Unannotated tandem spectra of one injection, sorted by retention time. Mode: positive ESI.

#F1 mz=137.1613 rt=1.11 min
109.060   100 | 118.991   28 | 119.150   17 | 110.116   6

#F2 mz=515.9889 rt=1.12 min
301.006   100 | 318.003   85 | 361.956   81 | 343.978   39 | 299.994   36 | 319.007   29
362.940   28 | 271.956   18 | 274.964   14 | 244.025   13 | 344.997   13 | 289.972   12
315.982   11 | 361.133   10 | 281.988   9 | 364.377   9 | 359.957   9 | 301.985   8
363.218   8 | 346.202   8 | 228.037   8 | 363.911   7 | 362.284   7 | 229.014   7
181.930   7 | 201.057   6 | 256.020   6 | 273.988   6 | 283.093   6 | 299.022   6
146.971   6 | 361.378   6 | 497.760   5 | 380.361   5 | 225.937   5 | 208.990   5

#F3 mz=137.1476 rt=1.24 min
109.034   100 | 110.032   6 | 120.052   3

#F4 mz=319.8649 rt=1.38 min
290.058   100 | 274.975   30 | 161.920   17 | 291.104   14 | 189.971   14 | 300.009   11
300.958   10 | 155.015   6 | 247.026   6 | 181.069   6 | 276.095   5 | 243.045   5
271.982   5 | 137.077   4 | 226.849   4 | 253.304   3 | 160.989   3 | 253.791   3
302.203   3 | 274.069   3 | 206.134   3 | 254.007   3 | 281.945   3 | 256.006   3
215.091   3 | 190.957   3 | 211.803   2 | 122.991   2 | 191.804   2 | 296.757   2
183.053   2 | 272.157   2 | 150.116   2

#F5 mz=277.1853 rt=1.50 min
232.953   100 | 247.011   39 | 259.041   20 | 176.975   18 | 245.005   17 | 236.943   17
241.080   17 | 231.142   16 | 221.010   14 | 267.866   12 | 183.016   12 | 247.913   11
216.965   11 | 257.149   10 | 182.852   10 | 223.926   10 | 217.960   9 | 221.895   9
239.775   9 | 181.000   9 | 238.885   8 | 208.814   8 | 197.028   8 | 121.965   8
211.042   8 | 219.073   7 | 146.958   7 | 255.874   7 | 195.990   6 | 103.053   6
273.272   6 | 204.772   6 | 213.960   6 | 192.889   6 | 153.142   6 | 242.928   6

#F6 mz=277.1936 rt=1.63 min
245.017   100 | 232.948   82 | 246.991   69 | 229.073   61 | 256.945   57 | 234.049   54
182.952   53 | 223.116   52 | 136.982   51 | 220.915   51 | 260.135   43 | 196.982   41
170.998   35 | 264.773   34 | 258.969   29 | 216.968   29 | 171.199   27 | 261.132   27
213.063   26 | 255.962   26 | 227.139   26 | 230.876   24 | 188.897   23 | 179.108   21
247.959   21 | 122.011   20 | 153.019   19 | 248.216   18 | 261.991   18

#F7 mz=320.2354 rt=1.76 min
290.086   100 | 161.976   19 | 291.059   17 | 272.029   7 | 189.976   6 | 300.983   4
273.129   3 | 288.737   3 | 160.931   2

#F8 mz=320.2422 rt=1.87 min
290.076   100 | 161.944   15 | 291.053   13 | 189.991   9 | 272.082   5 | 160.941   4
243.991   3 | 300.855   2 | 289.107   2 | 273.204   2

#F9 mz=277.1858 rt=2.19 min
232.989   100 | 155.019   44 | 182.937   27 | 259.985   23 | 176.053   13 | 258.952   13
243.178   12 | 121.985   11 | 258.022   10 | 135.147   9 | 231.990   9 | 188.991   7
241.147   7 | 257.304   7 | 245.025   6 | 259.121   6 | 256.896   6 | 233.959   5
263.865   5 | 164.022   5 | 235.115   5 | 231.093   5 | 209.958   5 | 268.897   4
145.147   3 | 274.864   2 | 244.832   2

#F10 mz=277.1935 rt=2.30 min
232.989   100 | 155.032   65 | 258.951   23 | 234.017   18 | 197.126   12 | 235.929   11
241.023   10 | 214.930   10 | 236.803   9 | 149.133   9 | 263.268   7 | 261.001   7
153.022   6 | 218.866   6 | 222.776   5 | 127.116   5 | 122.053   4 | 232.085   4
239.866   4 | 144.990   4 | 215.159   4 | 217.084   4 | 260.116   3 | 245.039   3
246.107   3 | 247.116   3 | 145.187   3 | 138.039   3 | 208.959   2 | 156.053   2
249.115   2

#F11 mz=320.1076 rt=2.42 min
290.068   100 | 161.961   17 | 291.063   12 | 190.003   10 | 272.075   7 | 160.997   3
289.110   2 | 301.020   2

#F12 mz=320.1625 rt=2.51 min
290.077   100 | 161.959   23 | 189.972   12 | 291.054   11 | 272.047   9 | 300.979   8
221.012   3

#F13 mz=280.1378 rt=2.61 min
180.002   100 | 153.030   11 | 182.029   10 | 148.028   6 | 181.089   5 | 252.101   4
120.061   4 | 230.029   4 | 154.018   2

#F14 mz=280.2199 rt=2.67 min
180.028   100 | 152.999   11 | 182.057   11 | 249.101   5 | 181.017   4 | 150.013   3
252.100   3 | 154.010   3 | 148.023   2 | 247.998   2 | 230.062   2

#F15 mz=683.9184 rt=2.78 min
398.013   100 | 437.923   25 | 399.027   16 | 455.916   14 | 396.031   10 | 401.988   9
374.007   8 | 419.997   7 | 402.977   7 | 362.038   6 | 275.913   6 | 230.082   5
438.426   4 | 438.952   4 | 254.009   4 | 456.926   4 | 258.042   4 | 237.121   4
246.942   4 | 290.101   4 | 391.979   4 | 420.996   4 | 245.967   3 | 436.924   3
345.843   3 | 288.013   3 | 334.036   3 | 335.921   3 | 343.923   3 | 284.927   3
292.123   3 | 304.002   3 | 419.045   3 | 444.295   3 | 299.897   3 | 346.039   3

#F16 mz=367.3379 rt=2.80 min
349.072   100 | 331.095   34 | 321.118   29 | 350.108   28 | 303.082   24 | 279.069   17
261.066   12 | 289.041   10 | 285.068   10 | 239.086   9 | 275.140   9 | 307.040   8
247.102   7 | 211.000   7 | 233.056   7 | 121.073   7 | 175.046   7 | 322.113   7
339.137   6 | 290.081   6 | 293.166   6 | 257.118   6 | 273.032   6 | 332.001   6
291.106   6 | 270.032   6 | 267.044   6 | 209.079   6 | 288.040   6 | 213.087   6
147.072   6 | 249.033   5 | 237.062   5 | 235.096   5 | 159.030   5 | 304.018   5

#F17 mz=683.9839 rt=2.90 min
398.022   100 | 437.964   25 | 399.003   15 | 455.987   11 | 396.047   8 | 419.914   8
401.943   7 | 438.927   7 | 392.037   6 | 246.946   5 | 361.972   5 | 380.015   5
404.976   5 | 437.442   5 | 305.918   5 | 301.954   4 | 328.042   4 | 455.453   4
373.930   4 | 439.241   4 | 359.001   4 | 228.098   3 | 289.990   3 | 355.980   3
274.998   3 | 390.952   3 | 278.003   3 | 270.095   3 | 245.903   3 | 420.959   3
377.980   3 | 276.947   3 | 291.906   3 | 320.016   3 | 343.981   3 | 261.978   3

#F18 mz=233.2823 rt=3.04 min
214.778   100 | 202.134   94 | 186.996   93 | 217.053   80 | 121.116   60 | 181.959   50
190.015   49 | 215.990   45 | 186.053   44 | 213.991   44 | 180.990   43 | 192.084   40
175.928   38 | 174.053   31 | 162.053   24 | 177.021   24 | 213.151   22 | 209.897   20
175.053   18 | 171.959   17 | 203.989   14 | 115.020   12

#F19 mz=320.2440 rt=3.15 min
290.063   100 | 161.962   20 | 291.030   13 | 190.013   12 | 272.075   8 | 300.980   2
150.045   2

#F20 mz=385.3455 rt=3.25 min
367.092   100 | 349.126   37 | 331.082   24 | 368.072   18 | 199.046   18 | 303.064   17
307.079   13 | 321.076   13 | 275.069   11 | 289.115   10 | 350.044   9 | 339.079   9
279.120   9 | 247.070   8 | 251.052   8 | 326.192   6 | 325.134   6 | 239.019   5
261.068   5 | 211.051   5 | 285.149   5 | 249.026   5 | 291.033   5 | 332.102   5
313.065   4 | 233.080   4 | 273.010   4 | 309.062   4 | 227.049   4 | 235.103   4
293.118   4 | 248.082   4 | 237.083   4 | 215.057   4 | 322.026   4 | 277.081   4

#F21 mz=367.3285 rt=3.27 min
349.054   100 | 321.088   28 | 303.095   24 | 331.080   24 | 261.065   16 | 350.056   16
307.044   16 | 277.037   14 | 279.088   11 | 285.084   10 | 339.118   9 | 275.089   9
247.076   9 | 289.013   9 | 322.130   9 | 293.073   8 | 265.129   8 | 308.048   8
233.106   8 | 304.120   7 | 263.012   7 | 290.091   7 | 262.102   7 | 313.050   7
259.107   7 | 257.027   6 | 237.116   6 | 234.999   6 | 121.098   6 | 199.052   5
229.095   5 | 197.009   5 | 249.097   5 | 248.037   4 | 232.113   4 | 245.078   4

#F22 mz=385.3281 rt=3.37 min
367.075   100 | 349.112   35 | 303.095   27 | 321.106   26 | 199.030   23 | 331.079   21
307.100   17 | 308.049   12 | 368.078   11 | 339.053   10 | 326.073   10 | 280.084   8
261.103   8 | 264.981   7 | 293.093   7 | 350.063   7 | 325.100   6 | 275.118   6
260.099   6 | 209.028   6 | 237.077   6 | 279.068   6 | 225.051   6 | 289.024   6
173.096   5 | 227.070   5 | 263.082   5 | 247.067   5 | 332.107   5 | 262.062   5
313.147   5 | 211.036   5 | 304.120   5 | 231.093   4 | 218.992   4 | 297.066   4

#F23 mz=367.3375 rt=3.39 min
349.065   100 | 321.099   28 | 331.079   23 | 350.086   20 | 303.091   19 | 307.054   14
265.111   10 | 275.078   9 | 293.097   8 | 339.136   8 | 291.089   7 | 261.054   7
247.039   7 | 308.164   6 | 273.033   6 | 279.161   6 | 276.090   6 | 298.018   6
289.085   6 | 313.083   6 | 233.056   5 | 251.054   5 | 213.078   5 | 262.974   5
227.022   5 | 191.122   5 | 259.036   5 | 288.031   5 | 262.066   5 | 249.115   4
322.006   4 | 309.047   4 | 173.162   4 | 305.075   4 | 277.084   4 | 347.965   4

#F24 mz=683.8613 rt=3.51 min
648.080   100 | 619.179   92 | 387.022   63 | 649.081   36 | 488.949   24 | 621.003   24
645.996   24 | 385.049   21 | 456.004   19 | 401.987   18 | 620.109   17 | 664.266   17
619.891   13 | 388.043   12 | 585.452   12 | 664.926   11 | 617.140   10 | 668.285   10
619.427   10 | 454.060   10 | 665.267   10 | 665.816   10 | 645.683   9 | 391.959   9
320.126   9 | 609.773   9 | 572.241   9 | 672.720   8 | 663.783   8 | 473.062   8
647.020   8 | 348.031   8 | 646.625   8 | 333.904   8 | 667.019   7 | 650.887   7

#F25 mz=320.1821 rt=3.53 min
290.042   100 | 161.963   23 | 190.010   16 | 291.040   15 | 272.098   8 | 160.985   3
289.028   3

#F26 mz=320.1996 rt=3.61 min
290.069   100 | 161.939   22 | 190.022   17 | 291.083   12 | 272.132   7

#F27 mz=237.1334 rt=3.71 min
192.956   100 | 191.040   53 | 149.005   52 | 136.966   39 | 111.012   31 | 219.023   31
139.001   24 | 217.017   19 | 206.957   18 | 118.036   15 | 137.105   15 | 152.967   12
217.212   12 | 108.002   12 | 109.038   11 | 119.068   11 | 161.037   11 | 132.897   10
179.040   10 | 235.001   9 | 207.115   9 | 145.150   9 | 209.043   8 | 159.175   8
129.043   8 | 166.954   8 | 165.054   7 | 173.210   7 | 144.986   7 | 107.051   7
123.097   6 | 135.061   6 | 147.150   6 | 141.096   6 | 177.059   6 | 192.022   5

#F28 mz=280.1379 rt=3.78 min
180.035   100 | 182.035   12 | 153.024   11 | 148.010   4 | 252.107   4 | 248.086   4
249.090   3 | 123.064   3 | 177.988   2

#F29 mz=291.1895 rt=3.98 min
259.028   100 | 273.037   60 | 232.925   57 | 227.085   38 | 150.959   24 | 249.866   22
245.196   21 | 137.022   18 | 201.053   18 | 257.117   18 | 248.182   16 | 251.081   16
248.000   15 | 218.053   13 | 276.062   13 | 245.924   12 | 159.959   12 | 271.055   12
263.084   11 | 272.022   11 | 185.084   11 | 273.307   11 | 155.147   11 | 101.022   10
180.990   8 | 205.085   8 | 261.084   8 | 246.977   7 | 262.241   7 | 115.016   5
231.990   5 | 269.772   5 | 204.084   5 | 172.959   5 | 159.053   5 | 161.927   5

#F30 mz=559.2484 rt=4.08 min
290.984   100 | 261.039   68 | 541.978   48 | 320.090   36 | 475.886   29 | 292.008   27
543.038   26 | 343.011   25 | 522.009   25 | 522.263   23 | 540.780   23 | 513.965   21
539.912   21 | 321.110   20 | 549.443   19 | 522.981   19 | 514.976   19 | 540.130   18
237.039   18 | 392.046   17 | 468.710   17 | 541.021   16 | 246.897   15 | 524.647   15
459.929   15 | 327.022   15 | 362.022   15 | 539.690   15 | 467.797   14 | 462.131   14
402.061   14 | 503.901   14 | 489.042   13 | 495.866   13 | 417.210   13 | 345.023   13

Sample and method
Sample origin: Fungi
Mass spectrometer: amaZon X
Preparation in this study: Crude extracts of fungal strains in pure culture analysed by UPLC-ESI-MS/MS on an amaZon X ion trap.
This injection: method: UPLC-ESI-MS/MS, amaZon X; setting: root endosphere isolate; material: crude extract of pure fungal culture
Project: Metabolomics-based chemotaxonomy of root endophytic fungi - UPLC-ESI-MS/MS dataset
